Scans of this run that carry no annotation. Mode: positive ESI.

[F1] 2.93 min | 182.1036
strong (>30%): 182.1052 163.1317
medium (5-30%): 180.0709 164.1351 107.0693 100.9890
weak (<5%): 160.0750 155.0747 154.0724 141.9552

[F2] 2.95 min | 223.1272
strong (>30%): 223.1284
medium (5-30%): 219.0864 214.1203 207.1369 207.0997 205.1160 160.0706 151.0703 135.1136 107.0736

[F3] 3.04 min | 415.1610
strong (>30%): 415.1631
medium (5-30%): 413.2602 413.2087 263.0772 259.0673 246.0976 245.0652 227.0599 191.0345 171.0296

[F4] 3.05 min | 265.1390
strong (>30%): 265.1405 209.1154
medium (5-30%): 263.1249 249.1465 217.0828 203.0659 190.0583 173.0584 117.0681 115.0526

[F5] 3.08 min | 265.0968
strong (>30%): 263.1221 249.1476 217.0831 209.1149 173.0537 115.0515
medium (5-30%): 235.0566 229.1398 191.1066 95.0488

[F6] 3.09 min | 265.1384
strong (>30%): 265.1396
medium (5-30%): 263.1228 249.1457 229.1386 209.1157
weak (<5%): 231.1405 217.0846 173.0606 155.1032 99.0434

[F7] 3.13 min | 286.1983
strong (>30%): 286.1995
medium (5-30%): 269.1388 252.1300 251.1286 249.1481 247.0829 227.1273
weak (<5%): 232.0426 212.1051 147.1133

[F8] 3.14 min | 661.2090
strong (>30%): 343.1058 181.0484
medium (5-30%): 344.1086 319.1140 302.1025 301.1078 199.0527 182.0522 177.0463 151.0376

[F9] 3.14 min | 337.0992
strong (>30%): 337.1037
medium (5-30%): 335.1798 301.1615 227.1236 209.1113
weak (<5%): 335.2198 334.2384 284.1729 283.1554 181.1179

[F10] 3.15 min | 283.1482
strong (>30%): 283.1497
medium (5-30%): 281.1730 267.1597 265.1384 253.0812 221.0550 209.1178 191.1080 189.1247 153.0662

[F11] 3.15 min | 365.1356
strong (>30%): 365.1349
weak (<5%): 363.1818 248.1392 195.0488 193.0796 193.0492 189.0235 173.0571 151.0419 119.0842

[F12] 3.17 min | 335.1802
strong (>30%): 335.1805
medium (5-30%): 333.2004 323.1047 320.1560 295.0994 185.1115 171.1037 151.0677 150.0637 149.0560

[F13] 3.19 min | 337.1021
strong (>30%): 337.1028
medium (5-30%): 335.1805
weak (<5%): 277.0670 255.0775 253.0461 247.0603 203.1445 177.1241 135.0419 109.0991

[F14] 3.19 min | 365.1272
strong (>30%): 363.1755 295.1285 195.0987 185.1123 163.0724 137.0586 133.0629
medium (5-30%): 327.1501 145.0618 138.0621

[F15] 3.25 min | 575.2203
strong (>30%): 366.1333 365.1345
medium (5-30%): 516.8978 433.7079 367.1372 365.1915 337.1054 332.8625 233.0730 221.1941

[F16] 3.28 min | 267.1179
strong (>30%): 267.1183
medium (5-30%): 265.1393 245.0461 231.1320 219.1377 184.0894
weak (<5%): 252.1646 243.0331 227.0285 108.0922

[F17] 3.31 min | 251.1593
strong (>30%): 251.1594
medium (5-30%): 249.1384 213.0965 194.0643 183.0470 181.0592 145.0635 135.0766 127.0564 105.0649

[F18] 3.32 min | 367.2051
strong (>30%): 367.2070 365.1347
medium (5-30%): 365.1902 251.1250
weak (<5%): 309.1645 291.1512 252.1259 243.0951 220.0511 185.1139

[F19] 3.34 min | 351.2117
strong (>30%): 351.2118
medium (5-30%): 349.1985 349.1576 264.1137 246.9947 235.0910 233.1493 207.0767 139.0356 105.0343

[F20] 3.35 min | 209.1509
strong (>30%): 149.0585
medium (5-30%): 173.0422 153.0900 149.1290 138.0737 135.0793 119.0827 109.0994 105.0323 99.0416

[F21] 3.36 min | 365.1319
strong (>30%): 365.1343
medium (5-30%): 363.1709
weak (<5%): 363.2330 342.2458 309.1692 271.0833 251.1232 243.0981 237.2533 167.0662

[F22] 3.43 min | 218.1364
strong (>30%): 201.1107 129.0525
medium (5-30%): 202.1140 183.1011 111.0434 101.0593
weak (<5%): 203.1172 147.0458 126.0477 105.0343

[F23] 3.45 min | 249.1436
strong (>30%): 249.1443
medium (5-30%): 229.0720 221.1140 189.0517 169.0966 151.0775 145.0599 109.0244 102.0483 99.0382

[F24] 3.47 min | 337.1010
strong (>30%): 337.1040
medium (5-30%): 335.1797
weak (<5%): 233.0795 227.1233 218.1705 217.0619 203.1219 192.0478 163.0401 143.0799

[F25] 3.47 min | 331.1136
strong (>30%): 149.0579
medium (5-30%): 315.0857 293.2094 271.1016 224.1250 224.0460 143.0686 125.0964 106.0331 105.0319

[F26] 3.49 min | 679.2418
strong (>30%): 365.1335 337.1011
medium (5-30%): 366.1361 338.1063 335.1849 177.0892 131.0836 129.0709 105.0710 97.0617

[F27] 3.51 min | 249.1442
strong (>30%): 249.1435
medium (5-30%): 247.0874 229.0732 217.0471 211.0785 145.1091 95.0450
weak (<5%): 218.0708 173.0617 145.0648

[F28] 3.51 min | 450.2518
strong (>30%): 450.2533 402.1242 293.0641 276.0546 275.0522 250.0798 249.0757 237.0881 217.0438 215.0251

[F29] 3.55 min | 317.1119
strong (>30%): 317.1133 149.0588
medium (5-30%): 299.1334 260.0949 184.0732 177.0900 150.0603 107.0463 106.0358 105.0339

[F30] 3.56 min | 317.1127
strong (>30%): 149.0582
medium (5-30%): 317.1160 299.1869 284.1909 279.2011 208.0505 177.0917 150.0606 106.0376 105.0314

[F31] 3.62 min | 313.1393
strong (>30%): 295.1301 278.1219 277.1212 237.0882 211.0749 149.0578 105.0310
medium (5-30%): 259.1075 253.0867 183.0818

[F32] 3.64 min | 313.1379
strong (>30%): 149.0583 105.0313
medium (5-30%): 295.1287 278.1203 277.1182 249.0894 237.0900 211.0754 165.1283 150.0634

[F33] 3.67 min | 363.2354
strong (>30%): 361.1990 345.2256 217.1452 195.0987 164.0786 163.0737 106.0342 105.0326
medium (5-30%): 276.1511 211.0581

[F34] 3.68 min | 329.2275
strong (>30%): 149.0576
medium (5-30%): 312.1035 311.1454 279.1978 219.0876 210.0772 189.1301 181.1261 128.1186 105.0321

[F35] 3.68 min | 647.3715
strong (>30%): 337.1011
medium (5-30%): 473.2687 365.1271 338.1004 337.1987 335.1796 315.1068 274.1526 175.1084 161.0912

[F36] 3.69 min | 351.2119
strong (>30%): 351.2124
medium (5-30%): 349.1940
weak (<5%): 349.3072 263.0939 245.1360 189.1247 181.1047 163.0503 153.0880 105.0323

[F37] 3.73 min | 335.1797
strong (>30%): 335.1807
medium (5-30%): 333.1954 333.1584 329.1112 171.0646 150.0634 149.0623 109.1053 106.0322 95.0793

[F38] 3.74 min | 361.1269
strong (>30%): 163.0737 105.0327
medium (5-30%): 359.1447 343.1660 329.1036 240.1067 164.0761 121.0973 115.0061 106.0365

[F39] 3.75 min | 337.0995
strong (>30%): 337.1039 335.1812
weak (<5%): 301.2184 275.0554 264.0879 253.1822 239.1189 227.0723 219.1053 205.0789

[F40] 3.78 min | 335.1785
strong (>30%): 335.1812
medium (5-30%): 333.2002 258.1031 209.0527 150.0602 149.0580 137.0594 135.0812 112.0301 105.0305

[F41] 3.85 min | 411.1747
strong (>30%): 217.0824
medium (5-30%): 311.1218 223.0784 218.0848
weak (<5%): 312.1234 232.0833 197.0097 160.9890 105.0320

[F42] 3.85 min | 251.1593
strong (>30%): 251.1609
medium (5-30%): 249.1443 249.1104 233.1512 222.1026 217.1879 211.0929 166.0725 157.1065 101.0386

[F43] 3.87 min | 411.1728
strong (>30%): 217.0818
medium (5-30%): 409.2590 409.2155 374.2223 373.2210 359.2236 277.2195 223.0767 218.0839 155.1030

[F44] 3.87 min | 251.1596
strong (>30%): 251.1599
medium (5-30%): 249.1437 233.1483 218.1265 215.0251 209.1236 198.0732 179.0010 161.1367 105.0302

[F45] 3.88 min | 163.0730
strong (>30%): 163.0749 105.0322
medium (5-30%): 106.0356
weak (<5%): 152.0762 139.9869 137.0967 131.0518 123.0482 122.0641 115.0787

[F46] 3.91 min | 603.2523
strong (>30%): 366.1388 365.1347
medium (5-30%): 424.7734 414.2228 371.2184 369.2276 365.1904 261.1073 209.1275 133.0629

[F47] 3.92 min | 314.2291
strong (>30%): 149.0592
medium (5-30%): 314.2301 255.1561 167.1093 154.1262 150.0610 105.0318 77.9737
weak (<5%): 227.0964 178.0940

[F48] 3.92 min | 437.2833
strong (>30%): 437.2850
medium (5-30%): 435.2682 435.2373 430.7316 339.1744 323.1942 289.1495 195.1016 179.0052 123.0855

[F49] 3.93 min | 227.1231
strong (>30%): 227.1243
medium (5-30%): 225.1411 216.0818 191.1397 156.1039 149.0966 149.0589 125.0888 109.0987 105.0323

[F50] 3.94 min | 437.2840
strong (>30%): 437.2866 435.2685
medium (5-30%): 435.2300 419.2657 358.3123 320.1478 310.7108 259.0815 227.1266 223.0697

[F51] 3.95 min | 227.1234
strong (>30%): 227.1238
medium (5-30%): 207.1347 195.0766 193.1460 171.0933 149.0596 147.1206 123.0782 113.0995 105.0323

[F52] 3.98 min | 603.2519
strong (>30%): 365.1340
medium (5-30%): 367.1984 367.1381 366.1350 365.1958 261.1085
weak (<5%): 368.2136 367.0775 262.1123 131.0836

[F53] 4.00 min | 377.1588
strong (>30%): 258.0989
medium (5-30%): 375.1714 295.0825 286.7509 238.0963 224.0864 179.0020 141.0874 111.0809 99.0422

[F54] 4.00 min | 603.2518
strong (>30%): 366.1359 365.1338 261.1081
medium (5-30%): 262.1145
weak (<5%): 591.4018 433.1800 363.1826 251.1428 248.1384 209.1361

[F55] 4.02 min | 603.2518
strong (>30%): 365.1342
medium (5-30%): 367.1390 366.1353 307.8542 262.1107 261.1083 193.1183
weak (<5%): 365.1907 275.1676 160.9980

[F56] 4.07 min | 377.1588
strong (>30%): 258.0995
medium (5-30%): 295.0830 259.1009
weak (<5%): 313.0945 260.0971 197.0818 197.0109 178.9995 161.9959 105.0319

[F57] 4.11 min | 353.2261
strong (>30%): 353.2285
medium (5-30%): 351.2132
weak (<5%): 277.1069 255.1284 249.1021 241.0474 227.1383 197.1226 145.1019 126.0991

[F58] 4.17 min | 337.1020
strong (>30%): 337.1030
medium (5-30%): 335.2208 167.1016
weak (<5%): 335.1794 327.1702 296.1729 212.1051 147.0844 124.0535 91.0523

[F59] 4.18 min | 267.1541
strong (>30%): 267.1558
medium (5-30%): 245.0552 235.1118 231.1365 177.0211 167.1402 163.1087 149.0585 127.1125 127.0834

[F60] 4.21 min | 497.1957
strong (>30%): 497.2005 261.1089 259.0921
medium (5-30%): 437.1761 262.1090 260.1012 119.0843 117.0665 115.0532 105.0684

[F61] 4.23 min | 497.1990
strong (>30%): 497.1999 261.1085 259.0931
medium (5-30%): 477.2986 262.1149 260.0963 221.1555 211.1333 209.1159 131.0267

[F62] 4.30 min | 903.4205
strong (>30%): 471.1866
medium (5-30%): 472.1898 319.1067 301.0943 263.0829 245.0681 227.1264 227.0563 155.0853 117.0706

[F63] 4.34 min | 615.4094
strong (>30%): 489.3060 364.2039 363.2049 237.1000 219.0885 201.0784 183.0659
medium (5-30%): 490.3130 381.2144 345.1887

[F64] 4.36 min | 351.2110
strong (>30%): 351.2128 349.1980
medium (5-30%): 349.2403 335.2206 234.1492 207.1340 147.0337 109.0987 108.0551 97.0597

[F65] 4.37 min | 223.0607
strong (>30%): 223.0616 214.9872 209.0128 207.0316 151.0189
medium (5-30%): 180.9416 169.0311 155.0366 135.0797 118.9965

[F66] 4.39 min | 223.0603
strong (>30%): 223.0634 209.0171 208.0292 207.0339 204.1062 192.0010 190.9996 169.0311 155.1019 135.0812

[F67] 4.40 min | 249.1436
strong (>30%): 249.1442 247.1276
medium (5-30%): 229.0751 225.0367 211.1362 175.0795 163.0325 132.9706 107.0592 96.0906

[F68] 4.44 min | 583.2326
strong (>30%): 583.2351
medium (5-30%): 581.3580 443.2052 429.7621 267.1540 201.1291 144.0844 143.0827 129.0700 105.0670

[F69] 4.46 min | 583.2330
strong (>30%): 583.2316
medium (5-30%): 581.3549 580.3459 409.0876 365.1306 355.2253 345.1846 267.1510 183.1116 143.0799

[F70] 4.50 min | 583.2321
strong (>30%): 583.2350
medium (5-30%): 581.3575 581.3227 580.2571 523.2221 519.2462 379.2404 267.1564 143.0851 95.0477

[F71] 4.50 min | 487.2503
strong (>30%): 470.2466 469.2426 245.1352 227.1239
medium (5-30%): 467.2405 366.1982 299.1443 261.1048 228.1294 129.0656

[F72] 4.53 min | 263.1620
strong (>30%): 261.1092
medium (5-30%): 263.1615 247.1385 243.2222 243.1034 243.0548 185.0564 139.1083 102.0444 99.0401

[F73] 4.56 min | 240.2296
strong (>30%): 240.2301 163.0732
medium (5-30%): 164.0778 123.0424 106.0378 105.0329
weak (<5%): 238.1209 145.0157 127.9477 98.0179

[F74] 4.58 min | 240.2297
strong (>30%): 240.2312 163.0741 105.0316
medium (5-30%): 221.1083 106.0353
weak (<5%): 229.0920 199.1211 164.0773 139.0733 137.0944

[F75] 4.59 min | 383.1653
strong (>30%): 383.1675
medium (5-30%): 381.2268 381.1900 324.1566 323.1413 319.1788 227.0606 202.1344 195.0823 121.0995

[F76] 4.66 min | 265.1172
strong (>30%): 265.1173
medium (5-30%): 257.0738 248.1325 247.1293 229.0873 205.1266 203.0204 201.1087 185.0164 93.0686

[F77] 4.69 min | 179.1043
strong (>30%): 179.1049
medium (5-30%): 177.0880 173.0531 161.0953 159.0464 124.0478 123.0429 117.0712 105.0316 97.9904

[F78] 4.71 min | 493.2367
strong (>30%): 493.2423
medium (5-30%): 491.2992 491.2613 475.2815 455.2631 273.1734 272.1420 226.0880 155.1046 151.1102

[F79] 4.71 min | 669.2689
strong (>30%): 669.2709
medium (5-30%): 667.3719 667.2471 316.2817 288.2874 200.1128 171.1108 170.1041 169.0932 141.0663

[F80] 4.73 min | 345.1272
strong (>30%): 345.1304 163.0740
medium (5-30%): 105.0318
weak (<5%): 343.1914 311.2193 309.1487 227.1285 164.0750 162.9717 105.0690

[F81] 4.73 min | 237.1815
strong (>30%): 163.0741 105.0317
medium (5-30%): 235.1247 235.0751 225.1562 219.1738 164.0746 163.1113 151.1124 143.1044

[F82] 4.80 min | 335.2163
strong (>30%): 335.2190
medium (5-30%): 333.2008 223.0914 150.0634 149.0558 105.0322
weak (<5%): 301.1801 281.1894 221.1201 217.0737

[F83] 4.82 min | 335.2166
strong (>30%): 335.2166
medium (5-30%): 333.2034 333.1637 150.0607 149.0555
weak (<5%): 224.0892 223.0874 163.0742 151.0531 106.0374

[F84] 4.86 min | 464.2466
strong (>30%): 387.1996 147.1164
medium (5-30%): 388.2046 362.1385 267.1555 207.1390 163.1037 148.1194 119.0844 105.0709

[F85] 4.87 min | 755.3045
strong (>30%): 755.3086
medium (5-30%): 753.4235 381.2390 247.0854 195.1089 145.0635 131.0778 117.0697 107.0797 91.0523

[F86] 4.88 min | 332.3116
strong (>30%): 332.3137 149.0586
medium (5-30%): 294.2830 279.2288 277.1234 270.2780 155.1044 150.0609 105.0318 97.1008

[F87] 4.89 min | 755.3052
strong (>30%): 755.3098
medium (5-30%): 675.3152 515.2230 196.1222 195.1148 159.1165 144.0915 131.0832 95.0469 93.0667

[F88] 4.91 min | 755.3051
strong (>30%): 755.3086
medium (5-30%): 752.4927 614.2921 455.2032 375.2040 365.1298 351.1890 296.0977 212.1128 195.1141

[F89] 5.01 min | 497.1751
strong (>30%): 497.1757 261.1057
medium (5-30%): 481.3250 477.3205 430.3026 337.0985 325.1774 251.1586 181.0861 93.0705

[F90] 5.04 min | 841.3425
strong (>30%): 841.3455
medium (5-30%): 781.3270 699.3221 658.7759 634.2040 541.2319 483.2810 307.1465 302.1529 119.0847

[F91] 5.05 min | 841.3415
strong (>30%): 841.3441
medium (5-30%): 837.3956 541.2431 481.2193 421.1971 169.1003 149.0901 143.0841 121.0624 105.0733

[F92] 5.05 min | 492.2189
strong (>30%): 341.1008 193.0843 149.0577 117.0888 105.0326
medium (5-30%): 342.1047 211.0953 194.0899 150.0614 149.0209

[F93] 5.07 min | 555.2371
strong (>30%): 555.2369
medium (5-30%): 505.3524 495.2120 455.2623 261.1081 227.1276 145.1001 131.0848 117.0678
weak (<5%): 399.6607

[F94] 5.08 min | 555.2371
strong (>30%): 555.2401
medium (5-30%): 227.1267 131.0839
weak (<5%): 553.3064 495.2166 349.2367 293.2114 245.1436 195.1350 145.0981

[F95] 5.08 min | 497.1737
strong (>30%): 497.1761
medium (5-30%): 261.1076
weak (<5%): 471.6645 461.2959 347.1814 293.2105 253.1451 184.0707 169.0873 96.0497

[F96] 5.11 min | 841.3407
strong (>30%): 841.3470
medium (5-30%): 838.5795 781.3213 661.2967 641.3146 481.2154 421.1970 279.1693 195.1144 173.0911

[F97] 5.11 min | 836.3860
strong (>30%): 836.3854 759.3482 699.3158 639.3035 579.2749 399.2188 377.2087 293.1866 167.0893
medium (5-30%): 155.0853

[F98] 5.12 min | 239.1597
strong (>30%): 239.1602 163.0735 105.0317
medium (5-30%): 223.1765 164.0786 139.1083 137.0664 135.1178 117.0858 95.0876

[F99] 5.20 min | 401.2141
strong (>30%): 401.2164
medium (5-30%): 273.1711 255.1600 201.1110 111.0433
weak (<5%): 369.2278 274.1761 202.1152 183.0992 101.0606

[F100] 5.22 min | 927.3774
strong (>30%): 927.3835 923.0007
medium (5-30%): 924.0267 627.2759 568.2640 567.2565 507.2340 207.1110 178.0728 143.0812

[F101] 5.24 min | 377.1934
strong (>30%): 377.1944 177.0901
medium (5-30%): 201.1104 105.0321
weak (<5%): 375.1952 191.1769 183.0995 178.0921 135.1169 111.0438

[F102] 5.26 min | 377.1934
strong (>30%): 377.1954 177.0900 105.0322
medium (5-30%): 255.1506 183.0974 178.0890 129.0498 123.0427
weak (<5%): 207.0941 147.0796

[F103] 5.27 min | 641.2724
strong (>30%): 641.2758
medium (5-30%): 581.2517 199.1443 157.0981 145.0978 143.0846 131.0861 129.0664
weak (<5%): 521.2491 107.0841

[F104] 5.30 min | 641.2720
strong (>30%): 641.2761
medium (5-30%): 639.2932 419.9275 401.1883 300.2848 282.2639 259.1656 199.1479 145.0954 143.0781

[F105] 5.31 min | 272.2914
strong (>30%): 272.2924
medium (5-30%): 254.1291 237.1807 133.1013
weak (<5%): 217.1938 202.1682 181.1208 123.0766 119.0816 103.0550

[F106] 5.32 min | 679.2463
strong (>30%): 365.1340 337.1046
medium (5-30%): 676.3913 419.2392 367.1372 366.1367 338.1028 301.1748 207.1340 105.0710

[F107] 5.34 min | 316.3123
strong (>30%): 149.0590
medium (5-30%): 150.0621 105.0323
weak (<5%): 177.0890 106.0365

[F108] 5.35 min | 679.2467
strong (>30%): 365.1339 337.1024
medium (5-30%): 643.3807 383.1492 367.1373 366.1382 362.3259 338.1060
weak (<5%): 371.2145 223.1498

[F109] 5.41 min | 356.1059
strong (>30%): 149.0588 105.0318
medium (5-30%): 356.1078 197.0076
weak (<5%): 353.2198 339.2427 215.0225 208.0564 179.0019 166.0777

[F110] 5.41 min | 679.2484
strong (>30%): 365.1331 337.1038
medium (5-30%): 366.1379 338.1079
weak (<5%): 367.1383 366.2362 365.1957 308.1577 217.1606 171.1167

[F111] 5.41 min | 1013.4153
strong (>30%): 1013.4148
medium (5-30%): 834.3653 713.3071 653.2952 593.2698 473.2317 391.2150 331.2124 221.1221 91.0504

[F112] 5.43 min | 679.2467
strong (>30%): 365.1337 337.1032
medium (5-30%): 366.1366 338.1044
weak (<5%): 677.3768 642.3409 367.1405 339.1170 184.0706 111.0788

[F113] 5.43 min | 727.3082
strong (>30%): 727.3136
medium (5-30%): 427.2107 411.2278 337.1009 285.1841 225.1600 155.0858 145.0999 129.0663 128.0579

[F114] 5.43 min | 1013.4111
strong (>30%): 1013.4235
medium (5-30%): 1010.4719 833.3638 773.3336 713.3134 593.2714 533.2568 451.2507 161.0999 143.0812

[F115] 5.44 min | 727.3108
strong (>30%): 727.3154
medium (5-30%): 427.2078 411.2311 338.0982 337.1044 285.1866 225.1622 119.0834
weak (<5%): 416.0615 183.1172

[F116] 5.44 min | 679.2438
strong (>30%): 366.1384 365.1336 337.1036
medium (5-30%): 338.1057
weak (<5%): 659.4803 419.2393 394.2284 367.1358 361.2322 175.1084

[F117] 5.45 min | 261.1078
strong (>30%): 261.1082 259.2823
medium (5-30%): 258.2836 245.2244 225.1957 209.1534 202.1653 173.1225 123.0766
weak (<5%): 115.0467

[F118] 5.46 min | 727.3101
strong (>30%): 727.3140
medium (5-30%): 337.0972 225.1625 169.0981 159.1191 149.0585 131.0841 129.0689 105.0691
weak (<5%): 725.2935

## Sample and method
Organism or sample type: Homo sapiens
Mass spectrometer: maXis
Material: skin swab
Project: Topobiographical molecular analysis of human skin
